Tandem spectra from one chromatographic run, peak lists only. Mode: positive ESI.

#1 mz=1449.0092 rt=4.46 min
m=226.118;h=3
m=264.171;h=3
m=341.182;h=5
m=420.223;h=5
m=438.234;h=22
m=439.236;h=5
m=517.275;h=4
m=535.285;h=39
m=536.289;h=12
m=614.327;h=14
m=615.330;h=5
m=632.337;h=27
m=633.341;h=9
m=729.390;h=100
m=730.393;h=39
m=731.396;h=10
m=732.381;h=3
m=876.457;h=11
m=877.460;h=6
m=1258.658;h=4
m=1258.995;h=7
m=1259.329;h=8
m=1259.665;h=6
m=1259.999;h=3
m=1444.433;h=3
m=1444.766;h=4
m=1445.096;h=3
m=1449.013;h=3

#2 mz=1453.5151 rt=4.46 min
m=195.112;h=3
m=226.118;h=4
m=264.171;h=4
m=341.181;h=6
m=420.223;h=5
m=438.234;h=22
m=439.236;h=7
m=517.274;h=4
m=535.285;h=40
m=536.288;h=13
m=537.290;h=3
m=614.327;h=16
m=615.329;h=7
m=632.337;h=26
m=633.341;h=10
m=634.345;h=3
m=729.389;h=100
m=730.393;h=45
m=731.396;h=13
m=876.458;h=10
m=877.459;h=6
m=1258.994;h=6
m=1259.327;h=8
m=1259.663;h=7
m=1259.997;h=5
m=1444.765;h=4
m=1445.094;h=3
m=1449.005;h=3

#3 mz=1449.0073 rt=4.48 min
m=167.118;h=3
m=195.112;h=3
m=226.119;h=4
m=264.170;h=4
m=323.171;h=3
m=341.181;h=5
m=420.222;h=6
m=438.233;h=25
m=439.236;h=6
m=517.276;h=4
m=535.285;h=42
m=536.289;h=11
m=614.327;h=14
m=615.329;h=6
m=632.336;h=29
m=633.341;h=9
m=729.389;h=100
m=730.393;h=43
m=731.395;h=10
m=876.456;h=11
m=877.458;h=5
m=1258.660;h=3
m=1258.993;h=6
m=1259.329;h=7
m=1259.661;h=5
m=1259.999;h=3
m=1444.430;h=3
m=1444.763;h=3

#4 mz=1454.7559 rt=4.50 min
m=167.117;h=3
m=226.117;h=4
m=341.182;h=5
m=420.224;h=5
m=438.233;h=24
m=439.237;h=6
m=517.276;h=4
m=535.285;h=40
m=536.288;h=13
m=614.326;h=14
m=615.328;h=5
m=632.338;h=26
m=633.338;h=10
m=729.389;h=100
m=730.392;h=44
m=731.393;h=11
m=876.456;h=12
m=877.459;h=6
m=1258.995;h=7
m=1259.327;h=8
m=1259.665;h=6
m=1260.000;h=3
m=1444.763;h=3
m=1445.093;h=3
m=1448.757;h=4
m=1449.001;h=4
m=1449.256;h=4
m=1454.754;h=31

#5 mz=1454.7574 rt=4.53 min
m=167.117;h=3
m=264.169;h=4
m=341.182;h=6
m=420.223;h=6
m=438.233;h=20
m=439.236;h=7
m=517.273;h=5
m=535.285;h=37
m=536.287;h=12
m=614.325;h=14
m=615.333;h=6
m=632.337;h=29
m=633.340;h=8
m=729.389;h=100
m=730.393;h=40
m=731.391;h=13
m=876.452;h=9
m=877.456;h=7
m=1258.999;h=5
m=1259.329;h=6
m=1259.656;h=4
m=1259.998;h=4
m=1444.762;h=4
m=1448.757;h=4
m=1449.010;h=4
m=1449.261;h=4
m=1449.508;h=3
m=1454.757;h=27

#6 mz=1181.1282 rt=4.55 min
m=126.055;h=15
m=167.118;h=12
m=195.113;h=19
m=226.119;h=20
m=268.165;h=12
m=323.170;h=23
m=339.203;h=21
m=341.182;h=16
m=420.223;h=19
m=438.233;h=61
m=439.235;h=13
m=535.285;h=62
m=536.289;h=24
m=614.327;h=25
m=632.337;h=45
m=633.341;h=18
m=661.365;h=16
m=662.362;h=17
m=681.860;h=13
m=729.388;h=100
m=730.390;h=52
m=731.392;h=19
m=876.458;h=17
m=1024.521;h=17
m=1121.249;h=13
m=1121.581;h=23
m=1121.918;h=21
m=1122.254;h=19

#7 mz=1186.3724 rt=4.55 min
m=126.055;h=19
m=195.112;h=30
m=226.117;h=18
m=268.164;h=25
m=323.170;h=25
m=339.203;h=28
m=438.234;h=57
m=535.285;h=52
m=536.290;h=23
m=614.328;h=34
m=632.335;h=42
m=633.340;h=19
m=661.360;h=25
m=662.360;h=20
m=681.858;h=17
m=729.390;h=100
m=730.390;h=63
m=731.390;h=16
m=876.454;h=17
m=1024.523;h=31
m=1025.529;h=16
m=1056.877;h=18
m=1057.215;h=27
m=1121.249;h=27
m=1121.578;h=55
m=1121.916;h=66
m=1122.251;h=47
m=1122.584;h=29

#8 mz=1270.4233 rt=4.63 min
m=126.055;h=13
m=167.118;h=13
m=195.113;h=16
m=302.149;h=14
m=323.170;h=13
m=420.223;h=12
m=438.233;h=54
m=439.239;h=12
m=535.286;h=62
m=536.289;h=21
m=614.329;h=27
m=632.338;h=43
m=633.339;h=14
m=696.368;h=51
m=697.373;h=23
m=729.390;h=100
m=730.392;h=44
m=731.394;h=15
m=860.443;h=12
m=860.948;h=14
m=1018.532;h=19
m=1019.533;h=12
m=1024.526;h=22
m=1025.525;h=13
m=1121.588;h=24
m=1121.917;h=21
m=1122.251;h=21
m=1209.640;h=12

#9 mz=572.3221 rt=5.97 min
m=102.069;h=3
m=120.956;h=68
m=122.951;h=3
m=136.923;h=3
m=138.966;h=4
m=142.939;h=14
m=177.113;h=3
m=289.144;h=100
m=290.147;h=14
m=291.146;h=7
m=307.151;h=3
m=311.126;h=96
m=311.180;h=3
m=329.133;h=4
m=341.129;h=3

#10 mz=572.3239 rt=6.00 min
m=89.063;h=3
m=120.957;h=62
m=142.938;h=21
m=289.143;h=100
m=290.148;h=11
m=291.139;h=4
m=307.152;h=4
m=311.126;h=68
m=329.138;h=6

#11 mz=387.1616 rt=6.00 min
m=136.922;h=100
m=138.918;h=2
m=154.932;h=71
m=156.936;h=4
m=172.943;h=44
m=176.933;h=2
m=190.954;h=25
m=192.886;h=3
m=195.962;h=2
m=208.963;h=7
m=210.888;h=2
m=225.152;h=2
m=228.900;h=2
m=259.157;h=2
m=261.171;h=3
m=305.109;h=19
m=306.110;h=3
m=323.120;h=24
m=324.121;h=3
m=341.130;h=41
m=342.133;h=6
m=359.138;h=14
m=360.134;h=4
m=377.148;h=3

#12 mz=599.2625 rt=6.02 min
m=133.085;h=4
m=142.939;h=14
m=311.126;h=100
m=312.130;h=21
m=313.122;h=10
m=329.137;h=5
m=599.265;h=6

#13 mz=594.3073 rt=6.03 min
m=133.085;h=2
m=142.939;h=12
m=311.126;h=100
m=312.130;h=14
m=313.126;h=4
m=329.135;h=5

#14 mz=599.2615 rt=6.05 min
m=89.061;h=3
m=133.089;h=2
m=142.939;h=14
m=311.126;h=100
m=312.130;h=21
m=313.125;h=13
m=329.141;h=2
m=330.142;h=2
m=599.261;h=6

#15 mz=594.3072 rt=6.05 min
m=89.060;h=2
m=142.938;h=18
m=311.126;h=100
m=312.129;h=14
m=313.124;h=4
m=329.140;h=5

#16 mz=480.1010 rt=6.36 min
m=95.086;h=7
m=111.116;h=5
m=121.102;h=5
m=135.004;h=5
m=135.116;h=7
m=247.240;h=5
m=250.089;h=4
m=265.253;h=4
m=308.292;h=11
m=310.307;h=8
m=337.271;h=10
m=338.278;h=4
m=339.289;h=100
m=340.293;h=25

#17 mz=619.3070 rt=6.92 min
m=89.060;h=10
m=102.069;h=3
m=117.091;h=6
m=133.084;h=5
m=155.097;h=5
m=232.128;h=3
m=287.946;h=3
m=291.943;h=3
m=329.957;h=3
m=331.947;h=3
m=351.957;h=3
m=353.962;h=4
m=373.960;h=4
m=393.967;h=11
m=413.977;h=5
m=415.971;h=10
m=416.981;h=2
m=455.992;h=10
m=457.980;h=3
m=475.988;h=15
m=477.990;h=27
m=478.997;h=2
m=493.999;h=2
m=499.371;h=3
m=540.005;h=58
m=541.008;h=4
m=558.013;h=17
m=619.308;h=100

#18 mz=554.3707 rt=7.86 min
m=95.083;h=5
m=313.199;h=5
m=331.210;h=4
m=389.248;h=6
m=447.291;h=5
m=551.502;h=7
m=551.634;h=10
m=554.367;h=100

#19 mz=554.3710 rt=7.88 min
m=117.093;h=6
m=140.065;h=5
m=313.203;h=5
m=331.217;h=4
m=351.174;h=5
m=389.251;h=11
m=447.287;h=5
m=505.321;h=6
m=551.629;h=8
m=554.369;h=100

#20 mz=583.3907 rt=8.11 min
m=99.081;h=7
m=368.353;h=16
m=447.302;h=5
m=583.391;h=100

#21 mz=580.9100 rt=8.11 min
m=175.131;h=43
m=368.346;h=48
m=447.289;h=41
m=505.326;h=32
m=577.517;h=100
m=578.524;h=61

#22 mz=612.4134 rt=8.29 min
m=117.091;h=9
m=157.101;h=3
m=175.135;h=6
m=389.251;h=11
m=447.296;h=9
m=503.322;h=4
m=505.339;h=6
m=563.381;h=5
m=612.412;h=100

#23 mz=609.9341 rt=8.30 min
m=184.074;h=100
m=313.202;h=46
m=331.205;h=43
m=389.264;h=32
m=425.399;h=34
m=447.296;h=67
m=505.330;h=28
m=563.376;h=42
m=606.554;h=24

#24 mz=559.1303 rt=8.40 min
m=73.047;h=8
m=184.889;h=4
m=223.064;h=29
m=224.065;h=17
m=225.045;h=15
m=226.045;h=13
m=227.043;h=11
m=266.999;h=4
m=268.995;h=5
m=281.048;h=6
m=283.048;h=5
m=285.008;h=4
m=286.014;h=7
m=287.007;h=14
m=299.065;h=7
m=300.063;h=13
m=301.056;h=12
m=302.061;h=6
m=355.069;h=13
m=356.072;h=10
m=357.066;h=34
m=358.067;h=5
m=359.057;h=7
m=373.098;h=4
m=557.290;h=5
m=559.129;h=100

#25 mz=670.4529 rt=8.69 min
m=89.061;h=4
m=109.102;h=4
m=117.093;h=5
m=133.087;h=6
m=144.080;h=7
m=175.131;h=6
m=184.075;h=3
m=264.268;h=5
m=311.296;h=7
m=312.259;h=3
m=312.295;h=4
m=371.240;h=4
m=447.287;h=4
m=526.479;h=4
m=621.416;h=4
m=670.454;h=100

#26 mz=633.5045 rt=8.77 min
m=109.101;h=5
m=183.169;h=5
m=184.071;h=9
m=215.209;h=6
m=271.231;h=18
m=285.243;h=25
m=286.243;h=5
m=299.262;h=10
m=350.243;h=9
m=383.313;h=9
m=384.318;h=6
m=405.296;h=7
m=411.347;h=18
m=433.325;h=8
m=440.380;h=7
m=467.401;h=9
m=633.506;h=100

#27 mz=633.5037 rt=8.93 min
m=223.063;h=25
m=224.068;h=10
m=225.059;h=23
m=267.004;h=8
m=268.002;h=9
m=268.997;h=11
m=271.227;h=12
m=281.053;h=10
m=283.052;h=11
m=285.013;h=13
m=286.011;h=10
m=287.008;h=12
m=299.061;h=10
m=300.057;h=10
m=301.059;h=8
m=355.068;h=37
m=356.071;h=27
m=357.071;h=42
m=358.070;h=30
m=359.030;h=10
m=359.066;h=10
m=361.032;h=11
m=372.105;h=9
m=373.102;h=10
m=383.316;h=9
m=405.298;h=9
m=411.348;h=14
m=633.505;h=100

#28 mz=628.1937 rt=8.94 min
m=73.048;h=7
m=149.045;h=7
m=167.056;h=5
m=207.034;h=8
m=223.064;h=55
m=224.066;h=10
m=225.043;h=25
m=266.999;h=17
m=267.998;h=4
m=281.051;h=20
m=282.052;h=6
m=285.010;h=36
m=286.011;h=12
m=297.083;h=5
m=299.062;h=37
m=300.064;h=11
m=301.059;h=6
m=341.018;h=13
m=355.070;h=100
m=356.070;h=36
m=357.069;h=18
m=358.067;h=4
m=359.028;h=20
m=360.027;h=7
m=371.101;h=16
m=372.102;h=5
m=429.087;h=9
m=430.090;h=5

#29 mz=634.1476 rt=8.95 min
m=73.048;h=9
m=223.064;h=10
m=225.058;h=9
m=226.064;h=7
m=227.045;h=6
m=268.000;h=9
m=281.055;h=6
m=282.054;h=6
m=285.006;h=5
m=286.004;h=7
m=287.009;h=8
m=301.058;h=15
m=355.069;h=7
m=356.073;h=15
m=357.071;h=23
m=358.068;h=21
m=359.065;h=8
m=361.024;h=9
m=362.034;h=6
m=374.095;h=9
m=383.316;h=6
m=405.301;h=7
m=411.347;h=10
m=431.090;h=6
m=433.333;h=5
m=467.410;h=6
m=489.386;h=7
m=634.148;h=100

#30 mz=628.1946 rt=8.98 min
m=207.034;h=6
m=223.063;h=48
m=224.067;h=14
m=225.044;h=16
m=226.047;h=6
m=266.999;h=13
m=268.976;h=6
m=281.049;h=20
m=282.046;h=6
m=285.011;h=38
m=286.012;h=8
m=287.012;h=6
m=299.063;h=38
m=300.062;h=13
m=341.017;h=13
m=343.018;h=6
m=355.071;h=100
m=356.069;h=31
m=357.067;h=11
m=358.069;h=7
m=359.028;h=14
m=360.034;h=9
m=371.102;h=17
m=372.099;h=10
m=383.314;h=10
m=411.345;h=8
m=429.086;h=8
m=467.406;h=9

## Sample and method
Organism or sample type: Homo sapiens
Mass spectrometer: maXis
Time: time point 2
Material: saliva
Treatment: after tooth brushing
Extract: methanol
Project: SEED - Saliva Metabolomics
Repository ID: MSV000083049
